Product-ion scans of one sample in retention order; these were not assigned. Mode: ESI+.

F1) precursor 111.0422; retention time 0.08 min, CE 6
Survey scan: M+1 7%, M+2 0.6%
m/e & int \\
110.057 & 1 \\
111.042 & 100 \\
111.079 & 5 \\
111.104 & 1 \\

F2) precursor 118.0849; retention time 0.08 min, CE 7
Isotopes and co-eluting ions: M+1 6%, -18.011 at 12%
m/e & int \\
118.062 & 3 \\
118.084 & 100 \\

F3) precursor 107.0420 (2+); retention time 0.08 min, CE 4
m/e & int \\
109.074 & 100 \\

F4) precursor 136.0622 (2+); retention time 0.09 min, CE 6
m/e & int \\
101.016 & 23 \\
107.047 & 16 \\
108.044 & 15 \\
108.613 & 2 \\
118.024 & 2 \\
119.040 & 14 \\
119.177 & 5 \\
120.042 & 17 \\
136.059 & 100 \\
137.575 & 8 \\
139.047 & 7 \\

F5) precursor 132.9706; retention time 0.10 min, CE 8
m/e & int \\
101.016 & 88 \\
105.032 & 59 \\
105.065 & 100 \\
108.055 & 13 \\
116.046 & 80 \\
117.001 & 36 \\
117.047 & 71 \\
119.033 & 40 \\
132.971 & 97 \\

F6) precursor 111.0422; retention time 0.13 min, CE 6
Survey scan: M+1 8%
m/e & int \\
110.055 & 1 \\
111.042 & 100 \\
111.079 & 4 \\

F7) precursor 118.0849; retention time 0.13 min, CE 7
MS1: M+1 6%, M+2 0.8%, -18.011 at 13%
m/e & int \\
117.053 & 1 \\
118.084 & 100 \\

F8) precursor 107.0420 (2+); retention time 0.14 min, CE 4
m/e & int \\
109.050 & 37 \\
111.043 & 100 \\

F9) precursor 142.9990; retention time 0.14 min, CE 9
m/e & int \\
100.932 & 74 \\
100.953 & 16 \\
116.024 & 19 \\
126.011 & 100 \\
126.965 & 33 \\
143.001 & 14 \\

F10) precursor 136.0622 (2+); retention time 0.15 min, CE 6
m/e & int \\
101.018 & 5 \\
105.068 & 8 \\
107.010 & 9 \\
107.040 & 9 \\
108.066 & 12 \\
116.993 & 4 \\
119.026 & 31 \\
120.041 & 3 \\
136.059 & 100 \\

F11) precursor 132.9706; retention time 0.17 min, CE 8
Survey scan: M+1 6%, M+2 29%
m/e & int \\
105.069 & 22 \\
106.070 & 60 \\
107.067 & 23 \\
113.965 & 40 \\
115.006 & 100 \\
116.001 & 30 \\
123.961 & 29 \\
132.967 & 18 \\

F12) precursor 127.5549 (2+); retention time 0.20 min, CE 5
m/e & int \\
102.041 & 54 \\
107.039 & 100 \\
110.059 & 78 \\
129.100 & 38 \\
130.049 & 25 \\
130.155 & 55 \\

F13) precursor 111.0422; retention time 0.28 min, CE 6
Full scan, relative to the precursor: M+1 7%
m/e & int \\
110.059 & 1 \\
111.042 & 100 \\
111.078 & 6 \\
111.102 & 1 \\

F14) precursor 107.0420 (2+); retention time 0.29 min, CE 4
m/e & int \\
109.049 & 100 \\

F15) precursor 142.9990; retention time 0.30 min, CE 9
m/e & int \\
102.031 & 52 \\
103.035 & 56 \\
114.062 & 100 \\
127.023 & 93 \\
127.085 & 78 \\

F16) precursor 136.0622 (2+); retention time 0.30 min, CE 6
m/e & int \\
101.017 & 10 \\
107.041 & 21 \\
107.085 & 14 \\
107.541 & 13 \\
108.044 & 13 \\
118.918 & 2 \\
119.032 & 3 \\
120.081 & 8 \\
136.060 & 100 \\
138.051 & 4 \\

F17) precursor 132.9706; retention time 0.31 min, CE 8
m/e & int \\
105.078 & 14 \\
107.043 & 35 \\
107.076 & 44 \\
113.962 & 67 \\
114.960 & 100 \\
116.993 & 65 \\
132.970 & 74 \\

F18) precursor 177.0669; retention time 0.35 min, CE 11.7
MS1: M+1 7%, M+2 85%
m/e & int \\
101.016 & 45 \\
102.009 & 4 \\
103.011 & 5 \\
107.042 & 9 \\
114.981 & 6 \\
117.994 & 8 \\
118.988 & 12 \\
119.026 & 100 \\
119.985 & 5 \\
120.029 & 6 \\
121.022 & 24 \\
135.969 & 6 \\
142.043 & 6 \\
160.051 & 6 \\

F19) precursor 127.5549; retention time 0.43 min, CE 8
m/e & int \\
100.073 & 68 \\
100.953 & 34 \\
109.964 & 76 \\
111.042 & 100 \\

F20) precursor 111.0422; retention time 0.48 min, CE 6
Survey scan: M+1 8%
m/e & int \\
111.042 & 100 \\
111.078 & 2 \\

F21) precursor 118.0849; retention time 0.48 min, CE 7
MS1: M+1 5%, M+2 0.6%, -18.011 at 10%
m/e & int \\
101.016 & 2 \\
118.084 & 100 \\

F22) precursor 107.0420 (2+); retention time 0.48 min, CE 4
m/e & int \\
109.078 & 39 \\
111.045 & 100 \\

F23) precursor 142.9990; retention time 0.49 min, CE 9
m/e & int \\
100.929 & 56 \\
100.988 & 53 \\
104.006 & 60 \\
111.042 & 70 \\
142.997 & 100 \\

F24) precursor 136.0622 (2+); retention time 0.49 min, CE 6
m/e & int \\
103.053 & 41 \\
107.048 & 11 \\
107.087 & 8 \\
108.041 & 31 \\
109.099 & 8 \\
119.025 & 100 \\
136.061 & 81 \\
138.052 & 37 \\

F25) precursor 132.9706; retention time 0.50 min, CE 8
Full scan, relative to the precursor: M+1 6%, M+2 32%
m/e & int \\
107.081 & 100 \\
109.051 & 18 \\
132.971 & 59 \\

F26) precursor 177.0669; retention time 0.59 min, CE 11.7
m/e & int \\
101.016 & 49 \\
102.011 & 7 \\
107.042 & 11 \\
117.989 & 4 \\
118.989 & 11 \\
119.006 & 4 \\
119.026 & 100 \\
120.030 & 8 \\
121.021 & 24 \\
132.041 & 3 \\
137.034 & 3 \\
137.070 & 3 \\
158.970 & 2 \\
160.052 & 4 \\

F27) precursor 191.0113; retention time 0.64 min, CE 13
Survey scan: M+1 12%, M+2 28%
m/e & int \\
107.928 & 22 \\
113.973 & 26 \\
116.929 & 21 \\
116.992 & 20 \\
130.975 & 18 \\
131.925 & 34 \\
132.899 & 41 \\
132.970 & 100 \\
133.041 & 41 \\
133.925 & 20 \\
134.066 & 24 \\
134.967 & 23 \\
147.019 & 21 \\
150.944 & 24 \\

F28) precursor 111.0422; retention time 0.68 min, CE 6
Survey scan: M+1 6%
m/e & int \\
111.042 & 100 \\
111.079 & 5 \\

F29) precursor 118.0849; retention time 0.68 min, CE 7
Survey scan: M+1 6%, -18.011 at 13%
m/e & int \\
101.018 & 2 \\
118.085 & 100 \\

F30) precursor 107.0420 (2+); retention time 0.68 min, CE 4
m/e & int \\
109.038 & 45 \\
109.071 & 100 \\

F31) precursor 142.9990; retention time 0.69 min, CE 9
m/e & int \\
100.038 & 18 \\
102.954 & 46 \\
103.955 & 16 \\
111.040 & 100 \\
111.084 & 6 \\
114.066 & 13 \\
115.087 & 25 \\
127.023 & 27 \\

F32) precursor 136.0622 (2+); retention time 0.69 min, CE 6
m/e & int \\
107.047 & 5 \\
107.083 & 8 \\
112.059 & 7 \\
116.993 & 6 \\
117.046 & 13 \\
117.067 & 12 \\
119.027 & 57 \\
120.046 & 19 \\
136.059 & 100 \\
138.054 & 16 \\

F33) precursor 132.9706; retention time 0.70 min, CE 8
m/e & int \\
105.071 & 50 \\
106.084 & 65 \\
114.964 & 68 \\
116.989 & 100 \\
132.971 & 53 \\

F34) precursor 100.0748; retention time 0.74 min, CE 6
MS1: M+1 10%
m/e & int \\
100.021 & 6 \\
100.045 & 100 \\
100.066 & 18 \\
100.083 & 92 \\

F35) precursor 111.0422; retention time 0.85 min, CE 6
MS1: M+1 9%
m/e & int \\
111.042 & 100 \\
111.077 & 7 \\

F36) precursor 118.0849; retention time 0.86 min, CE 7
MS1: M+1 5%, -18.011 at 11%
m/e & int \\
100.073 & 2 \\
118.085 & 100 \\

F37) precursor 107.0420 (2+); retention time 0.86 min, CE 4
m/e & int \\
193.870 & 100 \\

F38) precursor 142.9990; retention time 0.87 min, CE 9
m/e & int \\
101.037 & 75 \\
102.953 & 28 \\
114.986 & 8 \\
127.021 & 99 \\
127.037 & 100 \\

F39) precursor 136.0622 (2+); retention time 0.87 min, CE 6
m/e & int \\
107.042 & 23 \\
107.063 & 4 \\
107.087 & 7 \\
108.041 & 8 \\
110.058 & 19 \\
116.993 & 5 \\
117.050 & 3 \\
118.989 & 16 \\
119.025 & 19 \\
136.059 & 100 \\
138.054 & 4 \\
138.072 & 11 \\
138.103 & 6 \\
139.590 & 3 \\

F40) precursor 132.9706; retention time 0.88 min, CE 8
m/e & int \\
105.067 & 37 \\
107.047 & 43 \\
113.969 & 10 \\
132.971 & 100 \\

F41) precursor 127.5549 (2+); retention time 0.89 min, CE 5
m/e & int \\
100.951 & 11 \\
107.041 & 100 \\
110.970 & 17 \\
129.062 & 10 \\
130.154 & 25 \\
130.183 & 3 \\

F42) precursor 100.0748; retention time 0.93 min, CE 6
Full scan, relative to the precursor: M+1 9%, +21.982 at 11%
m/e & int \\
100.048 & 10 \\
100.080 & 100 \\

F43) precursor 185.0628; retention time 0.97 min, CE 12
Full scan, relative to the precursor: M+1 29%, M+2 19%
m/e & int \\
107.042 & 8 \\
127.022 & 100 \\
128.023 & 23 \\
129.019 & 4 \\

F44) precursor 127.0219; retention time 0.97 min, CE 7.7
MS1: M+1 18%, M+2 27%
m/e & int \\
100.028 & 3 \\
110.007 & 20 \\
112.050 & 5 \\
115.003 & 15 \\
125.033 & 5 \\
127.022 & 100 \\

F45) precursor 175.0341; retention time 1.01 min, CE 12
m/e & int \\
100.027 & 6 \\
100.956 & 5 \\
107.042 & 13 \\
112.986 & 4 \\
114.983 & 5 \\
116.012 & 5 \\
116.994 & 100 \\
117.018 & 6 \\
117.988 & 18 \\
118.990 & 16 \\
119.025 & 4 \\
125.048 & 4 \\
133.925 & 6 \\
141.054 & 4 \\

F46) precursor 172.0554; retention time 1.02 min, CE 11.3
m/e & int \\
100.956 & 4 \\
112.968 & 40 \\
113.962 & 55 \\
114.014 & 100 \\
114.052 & 5 \\
114.946 & 14 \\
115.016 & 28 \\
116.993 & 10 \\
129.955 & 7 \\
129.989 & 10 \\
130.977 & 26 \\
131.927 & 43 \\
139.985 & 5 \\
154.977 & 3 \\

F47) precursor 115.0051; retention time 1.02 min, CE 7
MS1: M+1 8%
m/e & int \\
107.042 & 49 \\
115.005 & 100 \\

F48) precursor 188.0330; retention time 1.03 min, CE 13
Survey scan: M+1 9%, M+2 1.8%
m/e & int \\
110.978 & 8 \\
111.985 & 8 \\
113.962 & 7 \\
127.021 & 7 \\
128.963 & 6 \\
128.997 & 7 \\
129.020 & 71 \\
129.992 & 100 \\
130.019 & 12 \\
130.977 & 28 \\
130.994 & 9 \\
131.928 & 7 \\
141.046 & 8 \\
146.947 & 6 \\

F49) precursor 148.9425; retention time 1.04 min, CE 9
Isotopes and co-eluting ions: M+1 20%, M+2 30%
m/e & int \\
100.054 & 85 \\
105.962 & 21 \\
107.044 & 100 \\
112.965 & 47 \\
115.009 & 27 \\
121.047 & 35 \\
122.030 & 50 \\
129.988 & 16 \\
130.012 & 32 \\
131.925 & 24 \\
132.013 & 24 \\
148.942 & 97 \\

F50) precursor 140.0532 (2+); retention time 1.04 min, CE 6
m/e & int \\
100.035 & 77 \\
121.020 & 48 \\
140.055 & 100 \\
142.119 & 63 \\

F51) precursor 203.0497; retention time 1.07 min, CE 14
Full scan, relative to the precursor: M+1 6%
m/e & int \\
115.006 & 6 \\
126.052 & 1 \\
127.023 & 1 \\
130.060 & 2 \\
143.029 & 8 \\
144.063 & 4 \\
203.049 & 100 \\

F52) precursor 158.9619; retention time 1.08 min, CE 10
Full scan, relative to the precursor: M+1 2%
m/e & int \\
100.035 & 65 \\
103.053 & 54 \\
158.962 & 100 \\

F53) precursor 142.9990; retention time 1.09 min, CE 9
m/e & int \\
124.039 & 100 \\

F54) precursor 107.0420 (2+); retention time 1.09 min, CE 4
m/e & int \\
108.043 & 27 \\
108.078 & 100 \\
108.230 & 3 \\

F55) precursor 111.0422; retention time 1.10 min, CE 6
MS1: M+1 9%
m/e & int \\
110.991 & 3 \\
111.042 & 100 \\
111.063 & 9 \\
111.077 & 5 \\

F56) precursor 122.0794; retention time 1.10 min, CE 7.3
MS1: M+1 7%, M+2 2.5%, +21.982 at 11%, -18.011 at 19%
m/e & int \\
104.068 & 63 \\
122.079 & 100 \\

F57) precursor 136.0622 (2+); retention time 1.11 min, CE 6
m/e & int \\
107.051 & 10 \\
108.059 & 23 \\
109.072 & 100 \\
117.001 & 31 \\
119.051 & 9 \\
138.063 & 28 \\

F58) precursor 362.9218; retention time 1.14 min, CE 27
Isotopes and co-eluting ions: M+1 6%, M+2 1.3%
m/e & int \\
100.077 & 9 \\
109.074 & 16 \\
126.053 & 23 \\
158.961 & 100 \\
161.014 & 23 \\
173.057 & 13 \\
187.970 & 13 \\
189.047 & 24 \\
244.080 & 26 \\
248.063 & 12 \\
248.080 & 8 \\
347.193 & 20 \\
361.152 & 8 \\

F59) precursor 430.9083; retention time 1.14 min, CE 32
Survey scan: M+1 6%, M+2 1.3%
m/e & int \\
120.003 & 12 \\
123.040 & 20 \\
134.999 & 25 \\
144.013 & 26 \\
158.958 & 100 \\
159.964 & 24 \\
195.883 & 11 \\
250.963 & 14 \\
271.947 & 9 \\
288.861 & 16 \\
342.048 & 15 \\
350.107 & 43 \\
429.140 & 24 \\
429.209 & 16 \\

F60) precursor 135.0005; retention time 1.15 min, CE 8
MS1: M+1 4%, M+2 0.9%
m/e & int \\
107.047 & 22 \\
109.073 & 8 \\
119.044 & 10 \\
135.000 & 100 \\

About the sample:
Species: Homo sapiens
Acquired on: Agilent 6550 QTOF
Run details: material: follicular fluid; clinical group: unexplained infertility; method: RPLC positive mode; sample source: Follicular fluid; fertility status: UI
Project: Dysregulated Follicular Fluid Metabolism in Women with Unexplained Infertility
